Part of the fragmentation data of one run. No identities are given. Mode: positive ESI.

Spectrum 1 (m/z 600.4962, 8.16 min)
> [174.1555] 21.1
> [185.1396] 23.4
> [226.9566] 16.2
> [289.2464] 18.9
> [299.1588] 14.8
> [310.7383] 13.9
> [317.1727] 33.9
> [318.1719] 21.6
> [343.1837] 19.6
> [345.2057] 100.0
> [346.2077] 37.5
> [347.2286] 21.6
> [369.2704] 15.7
> [387.2667] 14.4
> [429.2755] 26.3
> [543.4031] 15.3
> [597.3970] 16.2
> [598.4037] 42.7

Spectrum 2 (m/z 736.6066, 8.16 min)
> [162.9376] 58.0
> [226.1115] 57.0
> [231.2476] 60.2
> [307.1870] 55.9
> [430.1405] 64.5
> [451.2517] 59.1
> [455.3137] 81.7
> [470.9458] 57.0
> [510.8367] 64.5
> [511.3222] 57.0
> [556.4882] 57.0
> [633.4487] 61.3
> [700.7086] 57.0
> [711.5040] 60.2
> [732.4792] 63.5
> [733.4920] 100.0
> [733.5224] 87.1
> [734.5090] 92.4

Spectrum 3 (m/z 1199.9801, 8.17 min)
> [226.9533] 92.9
> [227.0634] 46.5
> [265.9527] 48.5
> [304.9633] 47.5
> [335.1773] 52.5
> [340.1835] 47.5
> [362.9308] 62.6
> [385.2130] 45.5
> [430.9218] 59.6
> [447.8889] 68.7
> [493.3528] 51.5
> [528.3645] 47.5
> [547.4109] 49.5
> [577.9459] 57.6
> [645.4617] 54.6
> [736.5527] 46.5
> [1073.5228] 48.5
> [1197.8120] 100.0

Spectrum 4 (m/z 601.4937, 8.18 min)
> [133.1053] 10.8
> [172.9903] 10.4
> [173.1547] 18.8
> [226.9476] 20.3
> [231.1899] 14.1
> [233.0719] 15.0
> [262.1377] 13.0
> [289.1065] 12.0
> [317.1762] 94.0
> [318.1736] 28.1
> [333.1704] 14.1
> [345.2054] 35.2
> [346.2073] 17.0
> [359.2216] 21.9
> [371.2339] 11.5
> [469.3358] 15.5
> [598.4531] 11.5
> [599.4294] 100.0

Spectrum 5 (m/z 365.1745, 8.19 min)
> [119.0887] 27.8
> [158.9626] 100.0
> [167.0270] 24.4
> [198.9984] 24.4
> [217.0779] 27.8
> [223.0900] 30.0
> [226.9509] 40.0
> [243.1002] 58.3
> [244.1045] 28.9
> [249.1507] 29.4
> [291.2049] 27.2
> [299.1893] 35.0
> [301.0081] 26.1
> [308.1536] 25.0
> [341.0244] 25.0
> [362.2316] 25.5
> [363.1785] 25.0
> [363.2441] 43.3

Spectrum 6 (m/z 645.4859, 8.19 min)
> [317.1635] 13.3
> [318.1648] 8.8
> [347.2169] 11.3
> [361.2016] 9.0
> [362.2067] 12.3
> [385.1980] 8.5
> [390.1587] 9.9
> [475.3368] 9.2
> [491.3734] 13.4
> [507.3736] 9.2
> [578.4277] 9.4
> [610.4243] 9.6
> [611.4271] 100.0
> [611.9259] 46.0
> [612.4260] 16.4
> [642.4650] 18.9
> [643.4590] 52.6
> [643.9305] 16.4

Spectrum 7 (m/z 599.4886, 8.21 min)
> [132.9877] 7.6
> [207.9333] 7.0
> [219.1313] 7.4
> [259.1623] 7.6
> [261.1478] 9.4
> [273.9228] 6.8
> [315.1555] 12.2
> [317.1745] 100.0
> [318.1747] 38.3
> [321.2162] 8.4
> [333.1736] 12.5
> [343.1844] 7.6
> [347.2264] 7.0
> [531.4078] 6.8
> [596.4008] 19.3
> [596.8996] 8.7
> [597.4124] 18.5
> [597.6273] 9.2

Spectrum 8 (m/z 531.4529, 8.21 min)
> [159.8965] 4.2
> [195.9530] 4.1
> [233.1075] 5.3
> [235.1018] 5.8
> [247.0684] 5.1
> [249.1501] 5.5
> [261.0770] 4.5
> [261.1492] 18.8
> [262.1493] 5.6
> [263.1535] 4.7
> [273.1401] 7.8
> [275.1221] 4.8
> [275.1626] 100.0
> [276.1655] 15.1
> [277.1447] 5.3
> [304.2087] 4.4
> [404.1762] 5.4
> [528.4398] 4.6

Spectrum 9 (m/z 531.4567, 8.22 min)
> [96.0866] 6.1
> [111.0776] 5.6
> [119.0868] 6.5
> [129.9868] 6.3
> [149.0527] 6.4
> [163.9754] 6.5
> [177.9213] 8.0
> [185.8240] 5.6
> [226.9419] 5.7
> [234.7968] 6.3
> [250.1659] 5.9
> [261.1450] 20.7
> [275.1617] 100.0
> [276.1676] 18.6
> [277.1730] 9.8
> [278.0818] 6.3
> [289.1696] 5.9
> [320.2046] 6.1

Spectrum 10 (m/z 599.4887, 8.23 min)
> [226.9597] 5.7
> [276.1552] 5.6
> [291.1579] 5.4
> [314.3637] 6.2
> [315.1524] 6.0
> [317.1736] 100.0
> [318.1780] 20.9
> [319.1425] 9.6
> [319.2022] 7.1
> [345.1971] 9.9
> [361.2603] 6.8
> [388.2488] 6.3
> [474.8175] 5.6
> [554.4044] 5.4
> [567.8762] 5.7
> [596.8998] 6.3
> [597.4062] 5.9
> [597.4551] 8.6

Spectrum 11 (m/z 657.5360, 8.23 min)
> [121.1091] 15.6
> [153.0931] 14.8
> [164.1664] 17.8
> [211.0927] 21.1
> [212.0961] 16.2
> [233.0977] 15.6
> [277.0613] 15.3
> [317.1734] 19.7
> [319.1537] 15.6
> [399.2186] 18.6
> [401.2290] 100.0
> [402.2333] 40.6
> [403.2532] 19.7
> [405.2297] 18.6
> [406.2413] 22.2
> [470.3827] 24.9
> [654.5383] 18.1
> [655.4600] 23.0

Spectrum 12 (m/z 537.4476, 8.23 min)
> [129.1380] 16.7
> [129.9880] 13.5
> [162.9404] 14.6
> [186.0599] 12.3
> [191.1090] 14.0
> [200.9502] 13.2
> [226.9402] 11.7
> [265.9654] 12.0
> [279.1503] 14.0
> [296.8143] 15.2
> [388.0725] 12.0
> [401.2986] 13.2
> [471.3770] 19.6
> [476.3874] 11.4
> [493.3631] 13.5
> [526.8999] 16.4
> [532.8368] 13.5
> [535.3952] 100.0

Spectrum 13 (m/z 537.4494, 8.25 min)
> [129.9879] 23.3
> [147.1216] 17.4
> [158.9644] 17.0
> [173.1236] 19.4
> [215.7935] 15.8
> [254.2550] 19.8
> [275.1212] 20.2
> [285.1757] 15.4
> [294.2225] 15.0
> [339.0185] 18.2
> [369.2153] 17.8
> [405.1910] 14.6
> [470.3698] 18.6
> [471.3870] 22.1
> [490.3631] 15.8
> [507.3734] 17.4
> [535.3026] 16.2
> [535.3947] 100.0

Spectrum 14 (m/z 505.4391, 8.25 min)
> [197.0730] 70.1
> [201.0175] 57.1
> [221.1285] 54.5
> [235.1346] 48.0
> [236.9922] 51.9
> [247.1289] 59.7
> [252.8725] 61.0
> [332.2062] 66.2
> [334.2754] 66.2
> [347.2625] 50.6
> [399.2607] 49.3
> [463.1807] 55.8
> [487.3821] 67.5
> [489.2717] 55.8
> [501.9413] 80.5
> [502.3423] 51.9
> [503.2950] 75.3
> [503.4009] 100.0

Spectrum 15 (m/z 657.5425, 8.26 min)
> [208.9863] 21.5
> [226.9525] 29.2
> [229.7744] 22.7
> [305.1657] 34.4
> [347.2180] 21.5
> [357.2567] 23.5
> [361.2199] 21.9
> [373.1964] 26.7
> [401.2306] 59.5
> [402.2323] 36.0
> [403.2581] 48.2
> [405.2636] 29.2
> [587.4169] 23.5
> [587.4532] 25.9
> [589.3879] 22.7
> [654.5477] 39.3
> [655.4515] 100.0
> [657.5516] 43.7

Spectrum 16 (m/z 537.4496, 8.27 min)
> [76.0278] 34.0
> [91.0566] 32.7
> [129.9886] 30.8
> [132.9803] 31.4
> [158.9668] 26.4
> [200.9553] 27.0
> [220.2740] 39.0
> [231.1327] 27.7
> [265.9632] 47.8
> [285.1487] 28.9
> [309.8206] 28.3
> [369.2042] 30.2
> [406.4525] 29.6
> [433.2186] 30.2
> [468.1752] 28.3
> [497.2834] 58.4
> [512.2130] 33.3
> [535.3961] 100.0

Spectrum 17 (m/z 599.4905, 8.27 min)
> [193.2421] 4.3
> [315.1490] 8.4
> [317.1721] 100.0
> [318.1731] 19.4
> [319.1840] 7.3
> [345.2029] 13.9
> [346.1982] 4.9
> [347.2156] 8.7
> [395.3799] 4.8
> [596.4036] 5.5
> [596.9008] 5.3
> [597.2653] 5.1

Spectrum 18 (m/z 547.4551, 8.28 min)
> [109.0641] 53.7
> [139.0327] 47.3
> [163.0722] 43.0
> [165.1279] 57.0
> [194.9681] 48.4
> [249.1064] 45.2
> [261.1916] 52.7
> [262.1471] 48.4
> [263.1686] 44.1
> [268.1501] 51.6
> [275.1255] 48.4
> [275.9264] 55.9
> [289.1842] 100.0
> [365.1323] 50.5
> [447.3925] 52.7
> [477.3630] 61.3
> [544.3931] 47.3
> [545.3856] 86.0

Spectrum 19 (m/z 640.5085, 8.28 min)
> [163.1078] 56.9
> [181.0859] 100.0
> [206.0928] 56.9
> [209.0818] 84.3
> [265.9602] 83.3
> [288.1619] 54.9
> [333.1652] 70.6
> [361.2781] 52.9
> [385.2319] 80.4
> [389.2827] 53.9
> [464.2679] 55.9
> [537.4064] 59.8
> [573.4474] 63.7
> [576.4315] 61.8
> [625.0287] 55.9
> [637.0826] 58.8
> [637.4431] 92.1
> [638.4565] 87.3

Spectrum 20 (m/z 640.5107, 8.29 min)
> [168.0717] 37.4
> [209.0767] 65.8
> [265.9838] 34.9
> [319.2113] 36.1
> [343.2180] 35.5
> [359.2170] 54.2
> [370.2108] 36.1
> [401.2347] 80.0
> [411.3722] 86.5
> [478.7017] 36.8
> [571.3386] 35.5
> [575.4280] 35.5
> [607.4698] 36.8
> [617.2375] 50.3
> [620.0716] 41.9
> [626.4459] 36.1
> [637.4450] 100.0
> [638.4734] 99.4

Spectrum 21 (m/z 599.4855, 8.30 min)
> [123.1193] 8.7
> [158.9659] 10.7
> [203.7612] 7.9
> [226.9489] 7.4
> [250.1776] 8.1
> [254.1880] 8.1
> [317.1709] 100.0
> [318.1757] 51.3
> [319.1850] 12.4
> [333.1995] 8.7
> [345.2057] 19.7
> [347.2130] 10.6
> [385.0020] 7.4
> [400.9426] 8.2
> [538.4080] 9.4
> [543.4028] 7.9
> [597.3036] 8.4
> [597.4147] 12.8

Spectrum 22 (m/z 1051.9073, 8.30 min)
> [226.9507] 11.2
> [497.2790] 4.2
> [537.3940] 100.0
> [538.3967] 46.0
> [539.3970] 15.2
> [540.4034] 5.4
> [1049.7476] 4.1

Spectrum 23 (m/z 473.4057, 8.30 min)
> [105.0662] 65.0
> [134.9988] 85.0
> [143.0829] 100.0
> [175.0649] 68.3
> [184.8865] 71.7
> [205.1231] 36.7
> [268.9809] 55.0
> [304.0581] 53.3
> [317.1611] 66.7
> [321.3181] 38.3
> [343.9124] 50.0
> [346.1767] 51.7
> [365.1016] 66.7
> [448.8276] 95.0
> [467.0998] 38.3
> [471.2347] 48.3
> [471.3429] 58.3

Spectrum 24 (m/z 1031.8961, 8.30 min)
> [208.0958] 17.4
> [226.9542] 17.9
> [233.1142] 80.2
> [234.1201] 15.1
> [235.1340] 17.7
> [365.1472] 14.0
> [430.9200] 14.5
> [515.2458] 14.3
> [517.3868] 100.0
> [518.3866] 29.6
> [519.3985] 42.1
> [520.4018] 23.6
> [535.3926] 29.8
> [537.3932] 24.0
> [538.3860] 17.9
> [539.4051] 14.3
> [599.4196] 14.5
> [1029.7292] 21.5

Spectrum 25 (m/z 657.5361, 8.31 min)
> [249.0058] 21.4
> [317.1731] 23.5
> [343.2747] 22.5
> [375.2403] 20.3
> [381.2576] 19.7
> [399.2147] 29.8
> [400.2093] 36.5
> [401.2274] 100.0
> [402.2367] 27.0
> [411.3581] 21.1
> [434.9458] 19.7
> [519.4087] 22.8
> [586.7511] 19.7
> [587.4461] 26.7
> [654.4468] 37.6
> [654.5287] 24.6
> [655.4583] 75.8
> [655.5609] 39.3

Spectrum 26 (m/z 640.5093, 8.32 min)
> [131.1473] 38.6
> [135.1351] 36.7
> [311.1761] 35.4
> [319.1930] 41.8
> [366.1407] 34.8
> [383.2204] 39.9
> [385.2327] 39.3
> [387.2287] 41.8
> [487.3806] 35.4
> [537.3964] 96.9
> [576.4451] 38.0
> [577.4083] 60.1
> [603.1738] 37.3
> [621.2949] 35.4
> [629.8522] 41.1
> [637.4446] 87.9
> [637.9141] 38.0
> [638.4508] 100.0

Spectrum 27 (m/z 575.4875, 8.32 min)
> [156.1386] 7.2
> [185.9180] 8.4
> [233.2382] 7.3
> [240.9557] 27.1
> [241.9645] 8.2
> [293.1756] 7.5
> [301.1774] 9.1
> [317.1751] 38.8
> [319.1876] 100.0
> [320.1908] 23.4
> [320.2458] 7.9
> [336.2991] 8.4
> [391.2110] 7.9
> [517.3918] 7.6
> [559.3754] 8.1
> [572.4039] 13.8
> [572.8800] 14.6
> [573.4100] 24.4

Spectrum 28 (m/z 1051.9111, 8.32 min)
> [537.3929] 100.0
> [538.3962] 44.7
> [539.3913] 10.3
> [540.3949] 5.1
> [1047.7456] 5.0

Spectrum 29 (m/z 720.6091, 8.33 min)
> [149.1154] 38.7
> [175.0323] 36.9
> [226.9528] 41.2
> [277.1429] 48.1
> [304.2903] 40.6
> [313.1436] 38.1
> [415.2062] 41.9
> [417.3362] 35.0
> [433.2098] 66.2
> [447.2363] 40.0
> [462.7133] 40.0
> [469.9239] 43.7
> [478.3684] 38.1
> [562.4173] 55.6
> [605.9559] 36.2
> [698.4303] 39.4
> [717.4831] 100.0
> [718.5009] 83.1

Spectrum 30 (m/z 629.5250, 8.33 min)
> [185.1316] 42.0
> [231.1944] 47.9
> [286.9138] 45.8
> [331.2204] 39.4
> [345.1999] 100.0
> [347.2216] 81.9
> [373.1984] 54.3
> [411.3787] 37.2
> [413.3161] 33.0
> [457.9561] 32.4
> [543.4163] 48.9
> [561.4095] 48.4
> [626.4202] 36.2
> [626.4794] 57.5
> [627.4200] 92.6
> [627.4542] 40.4
> [627.4697] 66.0
> [627.5355] 62.8

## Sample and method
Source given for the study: LapTop
Instrument: maXis
Study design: 47 runs from 96-well plate positions, measured on a maXis instrument.
Data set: LapTop v2
